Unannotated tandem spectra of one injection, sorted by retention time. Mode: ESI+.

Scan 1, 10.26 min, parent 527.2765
{"msms": [[129.088, 4], [131.049, 5], [161.134, 6], [169.019, 4], [187.039, 5], [189.053, 5], [203.068, 4], [249.182, 4], [265.092, 6], [268.106, 4], [281.076, 10], [282.079, 5], [308.133, 4], [312.302, 4], [365.141, 10], [425.211, 20], [525.339, 4], [527.273, 100]]}

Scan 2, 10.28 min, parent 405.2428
{"msms": [[107.086, 13], [109.102, 11], [121.100, 14], [163.148, 51], [189.055, 73], [203.069, 24], [243.103, 35], [244.110, 18], [255.102, 96], [256.108, 22], [269.119, 50], [281.115, 29], [323.164, 24], [334.114, 26], [335.124, 42], [403.189, 79], [403.231, 24], [405.241, 100]]}

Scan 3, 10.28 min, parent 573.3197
{"msms": [[81.031, 7], [125.056, 11], [131.086, 3], [133.098, 3], [163.150, 5], [166.055, 5], [183.101, 5], [234.113, 4], [243.170, 29], [251.065, 3], [267.061, 3], [268.053, 3], [345.239, 100], [346.244, 16], [347.237, 5], [349.142, 12], [350.142, 7], [396.254, 6]]}

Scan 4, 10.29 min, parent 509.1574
{"msms": [[136.122, 8], [161.140, 9], [199.149, 9], [219.854, 8], [229.085, 17], [251.067, 64], [252.067, 12], [265.082, 38], [266.090, 8], [267.104, 14], [269.089, 12], [281.078, 100], [299.090, 15], [322.042, 8], [381.302, 9], [409.254, 9], [487.289, 9], [507.178, 64]]}

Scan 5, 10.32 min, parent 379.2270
{"msms": [[120.089, 5], [121.028, 73], [122.033, 8], [189.112, 5], [203.029, 8], [215.035, 14], [227.073, 5], [229.051, 7], [257.076, 26], [271.095, 22], [311.167, 11], [312.165, 10], [313.038, 5], [313.143, 100], [314.141, 5], [314.240, 8], [377.191, 13], [379.223, 7]]}

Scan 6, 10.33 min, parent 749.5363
{"msms": [[131.085, 3], [149.136, 2], [161.125, 2], [184.124, 2], [192.076, 2], [203.181, 3], [228.052, 2], [229.092, 3], [249.219, 2], [259.093, 2], [265.082, 2], [349.143, 4], [352.144, 2], [405.075, 2], [423.034, 2], [427.256, 2], [747.510, 5], [749.536, 100]]}

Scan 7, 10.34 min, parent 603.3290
{"msms": [[81.032, 19], [125.055, 17], [149.099, 7], [157.107, 7], [161.050, 6], [163.151, 9], [193.121, 7], [195.147, 6], [203.178, 9], [217.122, 11], [228.098, 6], [243.173, 44], [281.083, 25], [345.239, 100], [346.240, 32], [349.140, 50], [350.155, 8], [386.104, 7]]}

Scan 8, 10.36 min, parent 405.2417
{"msms": [[80.949, 2], [189.053, 3], [197.058, 3], [203.078, 2], [212.086, 3], [215.067, 2], [227.070, 12], [228.075, 2], [229.089, 3], [243.101, 34], [244.108, 7], [275.104, 2], [334.119, 4], [335.121, 5], [373.223, 2], [374.229, 3], [403.190, 10], [405.243, 100]]}

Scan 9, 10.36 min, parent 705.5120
{"msms": [[95.083, 2], [105.071, 2], [175.073, 2], [197.064, 2], [213.050, 2], [243.166, 2], [251.072, 4], [301.142, 3], [345.232, 3], [453.295, 3], [577.520, 3], [577.557, 3], [578.518, 2], [580.520, 2], [637.392, 2], [662.226, 2], [703.386, 2], [705.512, 100]]}

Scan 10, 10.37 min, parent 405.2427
{"msms": [[80.947, 2], [189.052, 4], [197.060, 3], [211.078, 3], [213.057, 1], [227.071, 8], [228.079, 3], [243.102, 27], [244.107, 6], [286.009, 1], [293.121, 1], [334.113, 2], [335.126, 3], [373.218, 2], [374.212, 1], [403.189, 6], [403.243, 1], [405.243, 100]]}

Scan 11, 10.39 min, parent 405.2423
{"msms": [[152.060, 1], [185.061, 2], [189.055, 2], [197.057, 1], [211.073, 2], [212.082, 1], [213.053, 3], [214.058, 1], [227.071, 8], [228.077, 1], [243.101, 37], [244.106, 5], [281.118, 1], [334.124, 1], [357.184, 1], [373.215, 2], [403.192, 1], [405.243, 100]]}

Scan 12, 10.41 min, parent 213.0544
{"msms": [[97.054, 6], [98.962, 6], [117.968, 17], [125.982, 7], [129.077, 12], [135.118, 8], [139.987, 22], [141.071, 17], [155.069, 13], [170.032, 11], [171.083, 11], [185.061, 21], [186.065, 24], [191.037, 9], [195.036, 11], [195.993, 9], [197.065, 12], [213.056, 100]]}

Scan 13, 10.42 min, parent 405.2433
{"msms": [[131.050, 5], [161.131, 4], [181.088, 3], [187.039, 3], [189.054, 6], [197.059, 3], [199.074, 4], [211.075, 4], [227.070, 7], [243.100, 22], [244.104, 3], [255.102, 6], [269.120, 3], [293.119, 3], [335.123, 10], [403.191, 4], [403.236, 5], [405.244, 100]]}

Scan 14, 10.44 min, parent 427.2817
{"msms": [[119.089, 4], [135.116, 3], [185.143, 3], [187.149, 4], [191.181, 5], [281.082, 3], [325.215, 100], [326.215, 16], [327.223, 5], [387.262, 4], [408.380, 6], [409.380, 3], [425.176, 3], [425.221, 4], [425.275, 5], [425.344, 4], [425.378, 8], [427.283, 24]]}

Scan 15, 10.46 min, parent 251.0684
{"msms": [[186.045, 8], [195.071, 15], [202.870, 8], [235.872, 9], [238.901, 8], [249.247, 7], [251.070, 100]]}

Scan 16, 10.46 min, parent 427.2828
{"msms": [[121.099, 6], [129.071, 4], [149.131, 5], [159.119, 4], [163.152, 7], [167.133, 3], [187.150, 3], [191.173, 3], [207.175, 4], [217.190, 3], [219.214, 10], [242.287, 3], [325.214, 100], [326.217, 11], [407.361, 6], [409.391, 3], [425.371, 3], [427.283, 21]]}

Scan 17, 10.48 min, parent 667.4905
{"msms": [[125.056, 7], [159.079, 6], [183.104, 15], [203.180, 11], [217.120, 9], [229.086, 6], [243.172, 32], [265.081, 14], [295.156, 6], [313.141, 5], [345.135, 9], [345.243, 100], [346.241, 18], [349.137, 9], [364.187, 5], [448.224, 7], [449.269, 5], [665.424, 9]]}

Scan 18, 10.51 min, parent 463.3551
{"msms": [[85.103, 2], [183.044, 3], [215.139, 2], [253.107, 2], [303.184, 2], [309.163, 2], [337.124, 2], [338.276, 3], [349.147, 2], [359.081, 2], [376.185, 2], [379.298, 3], [418.015, 3], [430.157, 2], [449.293, 2], [461.326, 2], [461.359, 6], [463.357, 100]]}

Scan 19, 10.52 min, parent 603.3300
{"msms": [[81.032, 21], [97.099, 7], [125.058, 48], [155.111, 8], [177.166, 7], [217.119, 24], [227.128, 7], [243.175, 39], [261.180, 10], [266.066, 8], [345.241, 100], [346.245, 26], [349.143, 65], [350.145, 23], [382.468, 7], [386.113, 14], [491.146, 12], [565.512, 10]]}

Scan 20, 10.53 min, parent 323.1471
{"msms": [[133.099, 5], [155.087, 5], [161.132, 7], [169.103, 7], [185.056, 5], [239.074, 11], [241.051, 7], [255.064, 13], [261.136, 5], [271.094, 6], [281.079, 39], [282.084, 7], [297.113, 11], [299.090, 8], [300.091, 6], [321.170, 7], [321.252, 8], [323.148, 100]]}

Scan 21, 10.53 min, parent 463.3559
{"msms": [[109.102, 7], [133.088, 15], [150.991, 7], [159.115, 7], [170.200, 7], [184.114, 7], [189.055, 7], [191.071, 7], [194.986, 7], [198.082, 7], [199.059, 7], [207.032, 7], [228.175, 7], [274.053, 8], [362.964, 8], [421.289, 7], [461.361, 35], [463.360, 100]]}

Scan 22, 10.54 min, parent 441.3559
{"msms": [[85.063, 3], [119.082, 3], [135.113, 5], [137.135, 3], [138.984, 4], [140.894, 3], [147.116, 5], [153.127, 4], [159.029, 3], [197.080, 8], [215.175, 5], [235.125, 3], [283.087, 4], [360.665, 4], [395.204, 3], [425.379, 4], [439.254, 7], [441.355, 100]]}

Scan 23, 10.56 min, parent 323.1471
{"msms": [[105.034, 9], [123.083, 9], [128.062, 17], [161.131, 12], [177.162, 9], [189.132, 9], [200.049, 9], [219.176, 18], [220.184, 10], [241.050, 34], [255.065, 16], [259.093, 13], [271.097, 12], [281.072, 12], [294.071, 10], [299.092, 11], [321.243, 15], [323.147, 100]]}

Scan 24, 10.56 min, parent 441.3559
{"msms": [[111.116, 3], [123.041, 4], [129.072, 3], [137.060, 3], [156.145, 2], [159.107, 3], [195.098, 3], [213.109, 5], [219.178, 2], [270.999, 3], [295.131, 2], [325.140, 4], [332.968, 2], [381.198, 3], [430.235, 5], [436.127, 2], [439.249, 10], [441.358, 100]]}

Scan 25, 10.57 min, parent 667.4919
{"msms": [[81.031, 10], [117.070, 9], [125.058, 18], [189.062, 9], [243.172, 33], [244.177, 13], [259.095, 14], [345.242, 100], [346.246, 28], [349.151, 17], [401.173, 7], [417.145, 7], [423.208, 7], [439.236, 13], [507.173, 11], [508.183, 10], [642.232, 9], [665.431, 15]]}

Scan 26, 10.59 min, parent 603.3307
{"msms": [[81.030, 16], [125.058, 56], [135.117, 12], [166.981, 8], [197.021, 10], [205.040, 7], [218.133, 8], [229.086, 8], [233.118, 8], [243.170, 47], [244.174, 15], [281.080, 12], [345.242, 100], [346.243, 18], [347.248, 15], [349.019, 8], [349.141, 53], [601.449, 9]]}

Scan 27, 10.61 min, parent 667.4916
{"msms": [[81.031, 14], [93.032, 5], [121.103, 10], [125.060, 15], [183.099, 7], [203.008, 5], [243.173, 40], [257.091, 5], [265.086, 7], [345.240, 100], [346.245, 28], [349.145, 22], [507.186, 6], [507.309, 7], [557.337, 6], [665.416, 6], [665.449, 10], [665.493, 9]]}

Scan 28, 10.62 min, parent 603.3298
{"msms": [[81.031, 12], [121.032, 5], [125.058, 19], [181.038, 5], [188.112, 5], [213.058, 7], [243.170, 34], [244.176, 7], [267.068, 13], [279.125, 5], [281.075, 19], [283.123, 5], [345.120, 5], [345.241, 100], [346.239, 7], [349.140, 21], [350.163, 5], [375.098, 5]]}

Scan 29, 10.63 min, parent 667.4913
{"msms": [[81.031, 18], [161.099, 6], [222.131, 6], [235.093, 6], [243.171, 21], [261.183, 7], [265.082, 7], [311.293, 7], [345.241, 100], [346.244, 29], [349.144, 18], [430.314, 6], [439.330, 6], [507.182, 10], [647.399, 6], [664.488, 6], [665.418, 9], [665.488, 8]]}

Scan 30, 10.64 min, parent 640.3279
{"msms": [[115.088, 12], [150.051, 6], [166.049, 90], [167.053, 16], [175.037, 11], [187.037, 10], [189.148, 7], [203.070, 73], [204.073, 10], [229.087, 8], [245.087, 7], [257.063, 10], [329.198, 6], [379.251, 8], [396.253, 100], [397.249, 43], [398.247, 13], [640.328, 87]]}

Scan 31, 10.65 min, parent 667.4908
{"msms": [[81.030, 14], [125.059, 18], [161.131, 6], [243.173, 46], [244.171, 10], [343.233, 6], [345.241, 100], [346.216, 9], [346.245, 23], [347.245, 6], [349.140, 38], [349.271, 9], [383.236, 7], [417.257, 6], [507.175, 7], [664.325, 6], [665.418, 10], [665.484, 13]]}

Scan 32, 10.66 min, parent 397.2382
{"msms": [[119.029, 5], [123.119, 5], [134.060, 5], [159.115, 5], [167.084, 4], [174.026, 4], [199.146, 5], [213.055, 5], [244.073, 5], [245.012, 5], [247.096, 5], [251.068, 4], [266.075, 5], [331.338, 5], [356.296, 4], [365.199, 4], [395.203, 6], [397.237, 100]]}

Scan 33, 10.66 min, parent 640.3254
{"msms": [[121.025, 22], [161.136, 23], [166.049, 100], [175.041, 17], [187.038, 16], [189.152, 12], [200.910, 13], [203.071, 73], [249.108, 12], [328.189, 15], [346.242, 13], [396.259, 51], [397.244, 34], [398.254, 14], [403.188, 13], [430.970, 17], [508.315, 15], [640.331, 62]]}

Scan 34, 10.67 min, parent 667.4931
{"msms": [[81.031, 9], [96.091, 7], [183.096, 7], [203.181, 6], [243.172, 7], [261.181, 6], [265.084, 6], [291.193, 6], [345.241, 100], [346.245, 24], [349.137, 11], [384.096, 5], [405.188, 8], [409.182, 5], [429.203, 5], [562.875, 5], [665.426, 6], [667.491, 7]]}

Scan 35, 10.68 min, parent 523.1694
{"msms": [[130.066, 5], [135.048, 6], [190.977, 6], [197.078, 5], [239.857, 8], [261.110, 7], [265.084, 100], [266.092, 18], [267.099, 17], [280.085, 7], [281.078, 34], [282.080, 8], [294.207, 7], [295.150, 6], [299.087, 8], [379.006, 7], [520.327, 7], [521.310, 8]]}

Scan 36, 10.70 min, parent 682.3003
{"msms": [[163.147, 13], [203.180, 12], [269.074, 17], [302.101, 26], [312.088, 10], [312.134, 10], [313.090, 12], [313.137, 21], [314.146, 12], [321.153, 10], [336.125, 13], [381.151, 9], [423.321, 13], [581.424, 54], [582.421, 38], [583.420, 12], [679.391, 9], [682.304, 100]]}

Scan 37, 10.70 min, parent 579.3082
{"msms": [[95.090, 9], [124.118, 8], [135.078, 9], [144.979, 10], [192.958, 9], [251.069, 11], [267.130, 9], [283.063, 16], [317.207, 9], [346.879, 8], [349.141, 100], [350.155, 22], [370.188, 8], [419.191, 39], [420.183, 17], [576.414, 16], [577.440, 17], [579.302, 66]]}

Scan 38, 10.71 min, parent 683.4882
{"msms": [[189.082, 12], [243.101, 13], [258.071, 24], [262.265, 16], [302.101, 32], [312.087, 11], [324.087, 12], [325.148, 14], [352.108, 15], [379.244, 13], [381.198, 17], [383.253, 14], [439.244, 14], [479.351, 22], [581.323, 17], [581.412, 50], [582.418, 26], [683.482, 100]]}

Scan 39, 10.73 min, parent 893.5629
{"msms": [[123.041, 4], [243.173, 5], [257.103, 4], [268.070, 6], [320.992, 4], [449.248, 5], [521.307, 5], [570.647, 4], [587.359, 7], [589.331, 4], [605.367, 22], [606.367, 5], [765.497, 4], [807.490, 4], [875.542, 13], [875.603, 4], [877.544, 5], [893.560, 100]]}

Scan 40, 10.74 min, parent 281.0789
{"msms": [[82.946, 43], [90.979, 59], [93.070, 44], [97.101, 72], [116.069, 85], [125.024, 59], [137.096, 54], [171.986, 100], [174.900, 44], [178.959, 48], [184.172, 44], [189.090, 61], [201.093, 41], [209.073, 63], [224.105, 56], [258.906, 54], [259.886, 83], [265.212, 50]]}

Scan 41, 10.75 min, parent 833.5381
{"msms": [[123.083, 5], [137.094, 5], [163.148, 6], [167.074, 8], [217.120, 12], [311.144, 6], [333.199, 10], [334.212, 5], [338.273, 5], [341.168, 5], [507.189, 12], [551.268, 8], [575.511, 17], [576.510, 7], [577.515, 5], [614.497, 6], [831.622, 7], [833.534, 100]]}

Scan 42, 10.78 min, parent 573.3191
{"msms": [[81.031, 11], [121.029, 7], [125.057, 8], [179.082, 5], [203.184, 15], [240.966, 5], [243.174, 30], [244.181, 8], [251.071, 10], [267.072, 5], [310.237, 5], [345.240, 100], [346.241, 22], [347.261, 6], [349.142, 32], [396.262, 10], [409.171, 5], [571.283, 6]]}

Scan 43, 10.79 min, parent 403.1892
{"msms": [[181.074, 16], [191.105, 16], [215.051, 19], [243.061, 24], [243.100, 27], [246.988, 17], [255.102, 34], [260.170, 18], [293.123, 27], [309.138, 16], [329.151, 16], [334.119, 61], [335.129, 47], [343.222, 17], [360.328, 16], [380.722, 15], [401.257, 15], [403.192, 100]]}

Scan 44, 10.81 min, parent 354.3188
{"msms": [[77.001, 14], [87.072, 13], [117.073, 17], [172.976, 15], [177.198, 15], [225.015, 14], [237.115, 14], [257.155, 13], [265.102, 13], [284.066, 25], [295.285, 17], [300.081, 23], [324.089, 30], [331.302, 100], [332.306, 28], [335.185, 18], [339.116, 19], [354.319, 19]]}

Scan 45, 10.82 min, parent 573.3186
{"msms": [[81.030, 9], [107.086, 11], [123.037, 5], [125.060, 16], [163.149, 7], [183.101, 10], [243.173, 17], [244.176, 7], [261.186, 7], [297.284, 6], [328.144, 6], [345.238, 100], [346.242, 26], [346.321, 6], [347.244, 10], [349.145, 22], [570.248, 6], [571.278, 7]]}

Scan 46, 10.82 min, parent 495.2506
{"msms": [[80.022, 6], [123.036, 10], [167.004, 6], [180.103, 7], [251.069, 22], [265.083, 80], [266.086, 9], [267.100, 27], [268.091, 10], [269.082, 11], [285.119, 7], [335.128, 33], [337.155, 6], [338.107, 6], [451.000, 6], [493.163, 7], [493.353, 13], [495.251, 100]]}

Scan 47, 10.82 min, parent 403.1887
{"msms": [[81.029, 21], [153.051, 18], [157.100, 19], [159.091, 17], [163.150, 28], [213.057, 23], [226.222, 22], [269.119, 22], [281.118, 18], [298.100, 21], [307.130, 20], [334.112, 26], [335.122, 19], [347.218, 20], [355.079, 19], [387.771, 20], [401.247, 25], [403.191, 100]]}

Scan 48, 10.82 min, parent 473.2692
{"msms": [[159.114, 14], [161.134, 15], [189.049, 11], [215.036, 11], [215.070, 9], [229.087, 41], [230.087, 11], [238.115, 10], [245.119, 20], [255.108, 13], [257.080, 28], [259.093, 23], [271.766, 12], [313.142, 100], [314.146, 55], [417.208, 22], [418.216, 12], [473.269, 56]]}

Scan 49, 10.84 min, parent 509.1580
{"msms": [[99.083, 11], [119.083, 9], [134.037, 10], [243.065, 14], [251.063, 33], [257.262, 13], [265.082, 56], [266.086, 17], [268.097, 10], [269.079, 18], [281.082, 100], [282.083, 23], [299.096, 16], [384.762, 11], [507.180, 75], [507.253, 11], [507.382, 10], [507.416, 15]]}

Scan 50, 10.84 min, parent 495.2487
{"msms": [[90.976, 13], [155.075, 13], [159.122, 15], [230.054, 14], [251.067, 42], [265.084, 100], [266.091, 49], [267.091, 28], [320.992, 17], [327.157, 20], [335.125, 45], [354.171, 13], [361.937, 15], [371.157, 15], [386.102, 13], [431.217, 13], [485.145, 13], [492.954, 15]]}

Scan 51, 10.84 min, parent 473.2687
{"msms": [[123.043, 33], [123.084, 22], [145.101, 24], [187.045, 29], [189.053, 32], [201.051, 21], [229.087, 59], [236.007, 24], [243.106, 68], [244.104, 24], [245.075, 37], [245.119, 66], [257.084, 43], [313.091, 25], [313.144, 100], [471.178, 23], [471.214, 22], [473.269, 65]]}

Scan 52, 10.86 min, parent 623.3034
{"msms": [[133.105, 30], [175.038, 32], [191.039, 16], [205.089, 20], [217.117, 25], [243.096, 29], [245.081, 100], [246.079, 18], [257.078, 39], [313.151, 35], [314.141, 19], [331.960, 27], [416.875, 17], [431.109, 19], [467.188, 22], [555.232, 61], [621.286, 19], [621.354, 27]]}

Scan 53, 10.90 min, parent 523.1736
{"msms": [[111.118, 17], [153.124, 18], [193.034, 18], [231.018, 21], [263.073, 17], [264.042, 17], [265.086, 100], [266.087, 53], [281.077, 69], [282.277, 17], [283.106, 16], [321.843, 16], [340.840, 17], [363.001, 17], [411.140, 25], [477.313, 21], [521.283, 22], [521.356, 18]]}

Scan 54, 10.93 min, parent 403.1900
{"msms": [[116.059, 14], [119.084, 13], [123.081, 17], [125.141, 13], [155.976, 20], [159.119, 22], [189.061, 21], [203.082, 14], [213.057, 29], [237.095, 13], [243.165, 14], [286.012, 22], [320.130, 15], [334.119, 31], [335.130, 77], [336.132, 14], [377.255, 16], [403.187, 100]]}

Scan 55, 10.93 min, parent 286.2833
{"msms": [[85.100, 74], [89.058, 34], [99.118, 26], [103.076, 26], [115.962, 28], [150.136, 28], [151.115, 27], [173.058, 26], [184.039, 33], [187.077, 42], [201.185, 38], [211.082, 36], [215.889, 36], [219.989, 32], [226.070, 34], [229.087, 100], [243.884, 29], [273.063, 89]]}

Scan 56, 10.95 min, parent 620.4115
{"msms": [[107.086, 9], [133.088, 5], [141.165, 6], [153.090, 5], [178.132, 5], [217.119, 7], [229.085, 8], [234.089, 6], [245.121, 5], [277.087, 6], [369.806, 5], [377.114, 5], [422.194, 5], [480.994, 5], [555.239, 6], [612.625, 5], [617.482, 8], [620.412, 100]]}

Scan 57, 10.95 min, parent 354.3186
{"msms": [[77.005, 22], [131.088, 26], [135.047, 26], [159.082, 28], [217.075, 26], [281.050, 22], [283.044, 24], [284.055, 100], [285.062, 45], [286.202, 23], [293.018, 20], [324.085, 38], [331.046, 22], [331.297, 31], [332.310, 33], [339.109, 71], [350.316, 23], [354.322, 31]]}

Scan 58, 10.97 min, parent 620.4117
{"msms": [[119.091, 11], [125.060, 11], [168.972, 13], [217.122, 15], [230.015, 11], [232.126, 16], [245.084, 16], [255.060, 11], [280.075, 13], [294.796, 10], [296.276, 14], [345.241, 15], [361.226, 13], [379.249, 13], [499.269, 13], [506.138, 11], [617.523, 11], [620.406, 100]]}

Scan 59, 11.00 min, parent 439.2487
{"msms": [[109.105, 3], [119.875, 5], [121.099, 3], [139.112, 3], [149.130, 3], [163.148, 3], [174.999, 4], [233.112, 4], [237.106, 5], [251.075, 4], [251.162, 4], [258.097, 3], [351.158, 3], [403.829, 4], [421.368, 4], [430.235, 3], [437.298, 4], [439.249, 100]]}

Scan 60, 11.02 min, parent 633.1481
{"msms": [[151.042, 2], [223.069, 3], [225.043, 3], [225.063, 2], [226.046, 2], [283.032, 3], [297.081, 2], [355.069, 3], [357.066, 3], [371.099, 2], [372.105, 4], [373.099, 3], [403.187, 2], [446.109, 2], [624.627, 2], [631.406, 2], [631.483, 2], [633.151, 100]]}

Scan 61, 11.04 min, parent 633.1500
{"msms": [[80.948, 1], [175.042, 2], [207.035, 2], [227.038, 3], [301.054, 2], [309.136, 2], [334.130, 2], [357.075, 4], [358.086, 2], [371.106, 2], [372.103, 3], [373.101, 5], [405.211, 1], [447.133, 2], [448.114, 2], [596.240, 2], [630.310, 2], [633.150, 100]]}

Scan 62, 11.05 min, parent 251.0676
{"msms": [[133.854, 8], [137.053, 13], [162.126, 11], [179.081, 11], [195.061, 13], [205.038, 12], [214.015, 13], [251.070, 100]]}

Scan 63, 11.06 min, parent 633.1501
{"msms": [[128.061, 8], [186.135, 12], [217.083, 10], [245.094, 9], [252.043, 8], [279.170, 7], [305.215, 8], [310.105, 8], [313.144, 8], [398.254, 8], [403.188, 11], [405.197, 7], [409.256, 8], [602.376, 8], [630.312, 12], [631.321, 7], [631.487, 10], [633.152, 100]]}

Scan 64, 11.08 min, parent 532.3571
{"msms": [[164.153, 12], [166.082, 18], [197.076, 16], [198.980, 12], [211.093, 16], [221.087, 12], [229.092, 16], [243.059, 12], [245.118, 13], [253.105, 12], [304.188, 12], [305.270, 13], [395.223, 14], [404.266, 12], [407.313, 16], [431.269, 13], [530.193, 12], [532.353, 100]]}

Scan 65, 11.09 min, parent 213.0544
{"msms": [[116.969, 17], [118.964, 13], [141.073, 14], [141.988, 17], [155.087, 13], [157.071, 12], [159.044, 10], [159.074, 19], [169.039, 12], [179.046, 15], [181.018, 11], [185.058, 73], [186.068, 21], [192.017, 14], [197.064, 16], [202.854, 11], [211.079, 22], [213.057, 100]]}

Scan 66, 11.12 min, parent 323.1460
{"msms": [[152.070, 9], [155.084, 9], [181.061, 10], [185.062, 9], [193.085, 9], [197.096, 7], [215.041, 7], [220.868, 7], [227.069, 9], [239.066, 11], [241.049, 15], [253.088, 20], [255.065, 16], [271.100, 12], [281.082, 54], [311.127, 9], [321.147, 7], [323.147, 100]]}

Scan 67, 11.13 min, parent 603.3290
{"msms": [[81.031, 8], [125.057, 12], [161.139, 5], [203.178, 5], [206.068, 4], [243.174, 29], [244.845, 4], [280.134, 8], [281.081, 10], [313.140, 12], [314.158, 4], [345.241, 100], [346.240, 17], [347.244, 8], [349.140, 34], [350.156, 5], [397.130, 4], [601.499, 7]]}

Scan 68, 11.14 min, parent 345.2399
{"msms": [[81.031, 84], [81.071, 20], [85.063, 18], [96.091, 11], [105.039, 12], [125.057, 75], [143.065, 17], [163.152, 13], [176.148, 11], [197.078, 23], [243.171, 100], [244.177, 14], [265.054, 12], [308.103, 20], [343.122, 12], [343.174, 13], [343.224, 22], [345.242, 54]]}

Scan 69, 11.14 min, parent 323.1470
{"msms": [[161.131, 7], [183.076, 8], [211.074, 10], [213.055, 9], [220.174, 6], [227.065, 9], [239.065, 19], [241.049, 21], [255.064, 9], [261.898, 5], [271.086, 8], [281.081, 38], [282.073, 8], [283.090, 9], [285.112, 11], [297.117, 9], [299.098, 9], [323.146, 100]]}

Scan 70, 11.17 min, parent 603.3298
{"msms": [[125.057, 70], [136.072, 18], [201.086, 17], [217.118, 17], [222.117, 18], [233.116, 16], [243.175, 93], [244.178, 17], [253.106, 26], [345.237, 100], [346.239, 19], [349.141, 77], [350.143, 17], [417.384, 19], [477.265, 16], [601.278, 23], [601.322, 19], [601.478, 26]]}

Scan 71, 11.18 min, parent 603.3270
{"msms": [[81.031, 12], [81.050, 8], [81.068, 7], [147.044, 7], [183.101, 10], [243.172, 30], [245.167, 7], [261.187, 6], [281.074, 11], [302.038, 6], [345.238, 100], [346.255, 13], [349.139, 60], [360.316, 7], [447.384, 6], [600.500, 6], [601.452, 6], [601.509, 7]]}

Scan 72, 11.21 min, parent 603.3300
{"msms": [[101.055, 9], [125.058, 24], [175.146, 11], [183.102, 14], [243.171, 16], [244.178, 13], [265.082, 15], [279.086, 9], [282.083, 14], [299.088, 9], [325.168, 9], [345.239, 100], [346.240, 28], [349.142, 83], [350.145, 9], [361.225, 9], [363.144, 9], [460.194, 9]]}

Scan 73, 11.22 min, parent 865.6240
{"msms": [[123.044, 3], [176.127, 2], [219.089, 2], [221.078, 2], [233.117, 3], [237.115, 2], [261.146, 2], [262.951, 2], [323.175, 2], [345.243, 3], [459.254, 2], [519.499, 2], [605.414, 2], [641.507, 4], [686.248, 2], [861.635, 3], [863.581, 2], [865.626, 100]]}

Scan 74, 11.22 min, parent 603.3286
{"msms": [[81.030, 16], [125.060, 10], [217.118, 17], [243.175, 47], [244.174, 16], [271.041, 7], [275.199, 7], [281.084, 10], [281.160, 7], [321.245, 8], [345.241, 100], [346.240, 23], [349.141, 24], [350.152, 7], [351.140, 7], [361.243, 11], [480.386, 9], [600.519, 12]]}

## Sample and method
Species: Citrus sinensis
Instrument: maXis 4G
Preparation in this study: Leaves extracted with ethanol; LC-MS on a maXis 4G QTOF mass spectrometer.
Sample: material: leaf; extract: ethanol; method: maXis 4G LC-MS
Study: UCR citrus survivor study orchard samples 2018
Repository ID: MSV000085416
